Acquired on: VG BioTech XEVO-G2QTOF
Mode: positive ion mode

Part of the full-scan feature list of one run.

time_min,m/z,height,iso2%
8.89,518.319,3.9e2,-
8.89,184.983,3.6e2,-
8.90,112.018,9.1e2,13
8.90,158.962,5.0e2,-
8.91,110.020,4.8e2,-
8.92,184.984,3.7e2,-
8.92,141.984,3.3e2,-
8.93,139.988,6.6e2,-
8.94,158.959,3.2e2,-
8.95,113.017,3.3e2,-
8.96,139.986,4.8e2,-
8.96,90.507,5.2e2,-
8.97,110.024,3.2e2,-
8.98,111.522,3.6e2,-
8.98,141.983,3.5e2,-
8.99,158.964,4.7e2,-
9.00,156.987,3.6e2,-
9.00,110.020,4.7e2,-
9.01,158.960,3.8e2,-
9.02,139.988,6.6e2,-
9.03,112.016,8.7e2,-
9.03,186.955,4.0e2,-
9.03,158.959,3.7e2,-
9.03,184.986,4.7e2,-
9.03,158.963,4.1e2,-
9.05,111.523,3.4e2,-
9.05,141.984,3.2e2,-
9.06,110.021,3.9e2,-
9.08,184.984,4.8e2,-
9.10,158.962,4.5e2,-
9.11,139.988,7.5e2,-
9.13,90.509,3.2e2,-
9.14,184.984,4.5e2,-
9.14,139.986,6.2e2,-
9.15,141.984,3.5e2,-
9.15,139.989,6.3e2,-
9.21,184.989,5.3e2,-
9.23,478.292,3.4e2,-
9.24,112.019,7.0e2,-
9.24,184.985,4.5e2,-
